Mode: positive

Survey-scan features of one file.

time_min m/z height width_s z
10.64 174.954 2.4e4 3 -
10.64 247.167 1.8e4 5 -
10.64 115.962 1.6e4 6 -
10.64 186.955 1.0e4 6 -
10.64 91.504 9.8e3 6 -
10.64 238.943 9.6e3 3 -
10.64 163.098 9.0e3 5 -
10.64 272.933 8.3e3 4 -
10.64 231.138 7.0e3 5 -
10.64 237.862 6.8e3 2 -
10.64 148.085 6.5e3 5 -
10.64 149.081 6.4e3 6 -
10.64 108.960 6.2e3 7 -
10.64 245.914 5.6e3 3 -
10.64 189.113 5.4e3 4 -
10.64 124.086 5.6e4 5 -
10.64 142.976 4.6e4 9 -
10.64 125.082 1.2e4 6 -
10.64 156.985 7.5e3 5 -
10.64 254.912 5.5e3 2 -
10.64 259.895 5.3e3 7 -
10.65 90.507 2.2e4 6 -
10.65 111.983 1.7e4 15 -
10.65 61.007 9.1e3 8 -
10.65 165.112 9.1e3 5 -
10.66 127.966 6.2e3 4 -
10.66 89.507 3.9e4 19 -
10.67 169.977 2.9e4 26 -
10.67 68.993 1.1e4 17 -
10.67 159.968 8.2e3 3 -
10.67 98.512 7.3e3 21 -
10.67 149.955 7.0e3 8 -
10.67 156.041 8.1e3 12 -
10.68 81.520 2.6e4 8 -
10.68 123.040 1.7e4 14 -
10.68 275.888 1.5e4 9 -
10.69 219.899 2.9e4 9 -
10.69 112.955 2.5e4 15 -
10.69 118.064 1.4e4 11 1
10.69 176.970 8.1e3 15 -
10.69 82.014 7.7e3 14 -
10.69 260.925 2.2e4 9 -
10.69 331.847 6.8e3 3 -
10.69 273.951 5.8e3 2 -
10.70 392.814 1.2e4 8 -
10.70 237.907 6.2e3 2 -
10.70 297.875 8.9e3 6 -
10.70 272.936 7.8e3 5 -
10.71 167.012 2.1e4 17 -
10.71 208.943 3.4e4 15 -
10.72 171.992 1.5e4 21 -
10.72 131.969 9.5e3 8 -
10.72 148.976 6.9e3 15 -
10.72 237.910 6.2e3 2 -
10.73 272.933 7.0e3 6 -
10.73 273.955 5.8e3 3 -
10.74 236.939 1.1e4 35 -
10.81 218.974 1.3e4 12 -
10.81 302.926 7.1e3 18 -
10.83 260.925 8.9e3 5 -
10.83 279.092 7.4e3 47 1
10.84 194.153 7.9e3 61 -
10.89 318.898 8.9e3 22 -
10.90 111.971 1.2e4 4 -
10.90 276.895 9.0e3 29 -
10.91 259.895 8.4e3 8 -
10.93 114.965 1.1e4 41 -
10.95 261.898 5.4e3 22 -
10.96 255.938 1.0e4 7 -
10.96 259.895 8.5e3 3 -
10.97 111.969 1.1e4 3 -
10.97 234.946 7.4e3 11 -
10.98 145.955 5.6e3 35 -
10.99 287.888 1.8e4 26 -
10.99 334.870 6.0e3 23 -
11.00 241.981 3.0e4 3 -
11.00 88.952 2.2e4 2 -
11.00 198.940 1.4e4 1 -
11.00 77.038 1.0e4 1 -
11.00 100.112 9.3e3 2 -
11.00 131.085 8.0e3 1 -
11.00 88.021 7.8e3 2 -
11.00 280.096 7.1e3 2 -
11.00 350.834 6.8e3 2 -
11.01 182.985 4.1e4 27 -
11.01 218.974 9.8e3 14 -
11.01 307.904 5.4e3 45 -
11.01 111.969 1.1e4 6 -
11.04 214.915 1.4e4 4 -
11.07 200.995 1.0e4 34 -
11.11 142.972 1.2e4 14 -
11.14 142.965 1.2e4 4 -
11.14 111.968 8.6e3 23 -
11.15 276.895 6.2e3 17 -
11.16 97.968 1.7e4 8 -
11.18 259.895 6.3e3 13 -
11.30 236.939 7.0e3 4 -
11.35 236.939 6.9e3 7 -
11.50 88.951 1.9e4 2 -
11.50 77.037 1.7e4 1 -
11.50 198.940 1.4e4 1 -
11.50 188.918 9.1e3 2 -
11.50 100.111 9.0e3 1 -
11.50 220.875 8.8e3 3 -
11.50 88.021 8.5e3 1 -
11.50 280.097 8.1e3 2 -
11.50 231.906 5.6e3 26 -
11.51 271.916 1.1e4 17 -
11.66 271.913 7.3e3 3 -
11.76 271.913 6.7e3 7 -
11.81 279.092 5.4e3 14 -
11.81 218.148 1.4e4 3 -
11.82 271.916 6.4e3 9 -
11.83 218.151 1.4e4 55 1
11.90 218.148 1.5e4 3 -
11.96 257.975 5.8e3 20 -
